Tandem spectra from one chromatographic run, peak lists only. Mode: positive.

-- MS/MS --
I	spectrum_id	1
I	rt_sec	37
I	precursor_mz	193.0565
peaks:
Peak: 132.959 / 100
Peak: 150.969 / 92
Peak: 119.020 / 15
Peak: 161.030 / 14
Peak: 174.970 / 13
Peak: 179.041 / 9
Peak: 101.009 / 4
Peak: 137.030 / 3
Peak: 90.949 / 2

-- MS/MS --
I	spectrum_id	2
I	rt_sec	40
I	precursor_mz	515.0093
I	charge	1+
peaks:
Peak: 104.993 / 100
Peak: 186.996 / 83
Peak: 268.999 / 61

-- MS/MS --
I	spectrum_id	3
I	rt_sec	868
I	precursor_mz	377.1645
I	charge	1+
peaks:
Peak: 335.154 / 100
Peak: 353.164 / 19
Peak: 317.142 / 11
Peak: 377.165 / 5

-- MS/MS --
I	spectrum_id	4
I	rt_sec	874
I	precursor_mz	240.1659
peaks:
Peak: 210.183 / 100
Peak: 60.057 / 33
Peak: 240.166 / 9
Peak: 131.949 / 6
Peak: 212.948 / 6

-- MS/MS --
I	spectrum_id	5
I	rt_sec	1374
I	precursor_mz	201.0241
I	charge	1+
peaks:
Peak: 144.998 / 100
Peak: 187.009 / 90
Peak: 168.998 / 21
Peak: 130.982 / 10
Peak: 126.987 / 3
Peak: 158.963 / 2

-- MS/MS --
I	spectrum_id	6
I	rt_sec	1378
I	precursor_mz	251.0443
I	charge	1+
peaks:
Peak: 98.976 / 100
Peak: 110.072 / 78
Peak: 177.008 / 77
Peak: 116.986 / 65
Peak: 178.135 / 27
Peak: 134.997 / 26
Peak: 166.061 / 21
Peak: 228.987 / 18
Peak: 61.024 / 16

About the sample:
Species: Pseudomonas fluorescens
MS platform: Q Exactive
Preparation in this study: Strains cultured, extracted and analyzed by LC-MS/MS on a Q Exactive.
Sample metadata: strain: FW300-N2E3
Dataset: Tiny Earth JGI strains Batch 1
Tags: Tiny Earth, JGI, Antibiotic Discovery
